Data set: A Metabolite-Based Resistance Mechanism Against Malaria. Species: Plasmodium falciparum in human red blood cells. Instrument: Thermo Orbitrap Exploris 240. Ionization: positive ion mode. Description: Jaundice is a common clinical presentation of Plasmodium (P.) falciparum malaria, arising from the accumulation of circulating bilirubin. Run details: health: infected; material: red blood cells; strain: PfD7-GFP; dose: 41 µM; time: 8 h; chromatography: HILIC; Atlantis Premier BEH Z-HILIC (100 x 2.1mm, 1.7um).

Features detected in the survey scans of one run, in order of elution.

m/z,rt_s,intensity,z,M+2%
894.5811,1026,2.5e5,-,-
843.1640,1026,2.2e5,-,-
843.2754,1026,2.1e5,-,-
845.8848,1026,1.9e5,-,-
88.5679,1026,1.8e5,-,-
802.2071,1026,1.7e5,-,-
837.2178,1026,1.7e5,-,-
845.8275,1026,1.5e5,-,-
802.0466,1026,1.2e5,-,-
894.1120,1027,3.8e5,-,-
723.4302,1027,3.0e5,-,-
839.2199,1027,2.8e5,-,-
779.4259,1027,2.5e5,-,-
887.3491,1027,2.5e5,-,-
795.5774,1027,2.5e5,-,-
887.4072,1027,2.4e5,-,-
805.6872,1027,2.3e5,-,-
842.9986,1027,2.2e5,-,-
802.2589,1027,2.1e5,-,-
93.4944,1027,1.9e5,-,-
896.5233,1027,1.9e5,-,-
886.1124,1027,1.3e5,-,-
714.6410,1027,1.3e5,-,-
757.9510,1028,3.7e5,-,-
888.0553,1028,3.4e5,-,-
888.3495,1028,3.4e5,-,-
779.7904,1028,2.8e5,-,-
794.9446,1028,2.4e5,-,-
758.5998,1028,1.9e5,2,-
896.8178,1028,1.8e5,-,-
858.3904,1028,1.4e5,-,-
88.5796,1028,1.4e5,-,-
805.9468,1028,1.3e5,-,-
754.8482,1028,1.1e5,-,-
888.2920,1029,3.9e5,-,-
842.1094,1029,3.5e5,-,-
805.5291,1029,2.5e5,-,-
794.2093,1029,2.1e5,-,-
759.7502,1029,2.0e5,2,-
88.5620,1029,1.9e5,-,-
839.8315,1029,1.8e5,-,-
836.2789,1029,1.7e5,-,-
892.5267,1029,1.6e5,-,-
801.2604,1029,1.5e5,-,-
882.5201,1029,1.1e5,-,-
721.4300,1030,5.3e5,-,-
844.6628,1030,4.1e5,1,-
842.0532,1030,3.2e5,-,-
759.1501,1030,3.1e5,-,-
800.3649,1030,2.5e5,-,-
847.1073,1030,2.5e5,-,-
721.5255,1030,2.2e5,-,-
839.7752,1030,2.2e5,-,-
793.8373,1030,1.9e5,-,-
886.5248,1030,1.8e5,-,-
802.3653,1030,1.8e5,-,-
794.7358,1031,4.5e5,-,-
838.9975,1031,4.4e5,-,-
800.1543,1031,4.3e5,-,-
892.5852,1031,2.5e5,-,-
794.5244,1031,2.2e5,-,-
802.1543,1031,2.2e5,-,-
893.7000,1031,2.1e5,-,-
848.0512,1031,1.7e5,-,-
721.0482,1031,1.7e5,-,-
793.3111,1031,1.3e5,-,-
759.5512,1031,4.9e5,-,-
721.1439,1031,4.5e5,-,-
796.0517,1031,3.8e5,-,-
893.8768,1031,3.1e5,-,-
893.9942,1031,2.5e5,-,-
795.4197,1031,2.4e5,-,-
858.2811,1031,2.4e5,-,-
893.5859,1031,2.4e5,-,-
794.1548,1031,2.2e5,-,-
839.1635,1031,2.2e5,2,-
88.5562,1031,1.6e5,-,-
88.5737,1031,1.6e5,-,-
882.5761,1031,1.6e5,-,-
889.8801,1032,5.4e5,-,-
894.3483,1032,3.9e5,-,-
839.6097,1032,3.7e5,2,-
891.5257,1032,3.2e5,-,-
892.9376,1032,2.9e5,-,-
793.9447,1032,2.8e5,-,-
845.4410,1032,2.7e5,-,-
887.4648,1032,2.3e5,-,-
885.5204,1032,2.3e5,-,-
885.6316,1032,2.1e5,-,-
886.4663,1032,2.0e5,-,-
799.8383,1032,1.9e5,-,-
889.1738,1032,1.7e5,-,-
93.4573,1032,1.3e5,-,-
838.7199,1033,4.7e5,-,-
796.7364,1033,4.0e5,-,-
846.8839,1033,3.7e5,-,-
844.7740,1033,3.4e5,-,-
723.2393,1033,3.1e5,-,-
891.4101,1033,2.6e5,-,-
93.4821,1033,2.6e5,-,-
798.6826,1033,2.5e5,-,-
838.2737,1033,2.5e5,-,-
837.1070,1033,1.9e5,-,-
845.6073,1033,1.9e5,3,-
756.2492,1033,1.7e5,-,-
850.5603,1033,1.7e5,-,-
800.7343,1033,1.5e5,-,-
896.6998,1033,1.5e5,-,-
847.9376,1033,1.5e5,-,-
848.3842,1033,1.3e5,-,-
888.4668,1034,4.9e5,-,-
894.1701,1034,3.9e5,-,-
844.1622,1034,3.8e5,-,-
721.0956,1034,3.7e5,-,-
846.1621,1034,3.4e5,-,-
837.9965,1034,3.1e5,-,-
797.6840,1034,2.9e5,-,-
837.3849,1034,2.5e5,-,-
885.7976,1034,2.4e5,-,-
896.5239,1034,2.2e5,-,-
758.5497,1034,2.2e5,-,-
858.1691,1034,2.1e5,-,-
896.6417,1034,2.0e5,-,-
894.2291,1034,2.0e5,-,-
798.6291,1034,1.9e5,-,-
896.3447,1034,1.7e5,-,-
846.6087,1034,1.7e5,3,-
151.0962,1034,1.1e5,-,-
857.4677,1035,3.7e5,-,-
688.5926,1035,3.6e5,-,-
793.1555,1035,2.6e5,-,-
887.5245,1035,2.2e5,-,-
888.8188,1035,2.1e5,-,-
805.4747,1035,1.6e5,-,-
192.9758,1035,1.2e5,-,-
849.7727,1035,1.1e5,3,-
796.1042,1036,4.6e5,-,-
798.9977,1036,3.6e5,-,-
721.4774,1036,3.4e5,-,-
840.0528,1036,3.0e5,-,-
858.3365,1036,2.8e5,-,-
800.5226,1036,2.6e5,-,-
800.4707,1036,2.3e5,-,-
839.3873,1036,2.2e5,-,-
798.7373,1036,2.0e5,-,-
890.2357,1036,1.9e5,-,-
888.9963,1036,1.9e5,-,-
794.6296,1036,1.9e5,-,-
838.4412,1036,1.8e5,-,-
885.7420,1036,1.8e5,-,-
800.7855,1036,1.8e5,-,-
796.6311,1036,1.8e5,-,-
184.0728,1036,1.8e5,-,-
802.4706,1036,1.7e5,-,-
837.3298,1036,1.6e5,-,-
892.6442,1036,1.3e5,-,-
300.2009,1036,9.5e4,-,-
842.8314,1037,4.6e5,-,-
796.4720,1037,4.1e5,-,-
844.4396,1037,3.9e5,-,-
838.1076,1037,3.5e5,-,-
801.3116,1037,2.8e5,-,-
892.4101,1037,2.6e5,-,-
844.7185,1037,2.6e5,2,-
846.8279,1037,2.6e5,-,-
795.4721,1037,2.4e5,-,-
794.1045,1037,2.3e5,-,-
857.1670,1037,2.1e5,-,-
802.5232,1037,1.8e5,-,-
843.2182,1037,1.8e5,-,-
887.8204,1037,1.5e5,-,-
759.8480,1037,1.4e5,2,-
756.4993,1037,1.4e5,-,-
98.9744,1037,1.3e5,-,-
98.9613,1037,1.1e5,-,-
757.0003,1038,4.6e5,1,-
843.8893,1038,3.7e5,2,-
839.2770,1038,2.4e5,-,-
794.2604,1038,2.0e5,-,-
805.7389,1038,1.9e5,-,-
83.0601,1038,1.8e5,-,-
839.3328,1038,1.7e5,-,-
896.2902,1038,1.7e5,-,-
813.2158,1038,1.6e5,-,-
798.5257,1039,4.9e5,-,-
893.3513,1039,4.2e5,-,-
798.3154,1039,3.4e5,-,-
757.7017,1039,2.6e5,-,-
723.3822,1039,2.4e5,-,-
843.2749,1039,2.3e5,-,-
758.2488,1039,2.2e5,-,-
839.4409,1039,2.1e5,-,-
890.2920,1039,1.9e5,-,-
882.4650,1039,1.9e5,-,-
837.5529,1039,1.8e5,3,-
894.6423,1039,1.5e5,-,-
846.2704,1039,1.2e5,-,-
887.1128,1039,1.2e5,-,-
887.9965,1040,3.0e5,-,-
759.1496,1040,2.6e5,-,-
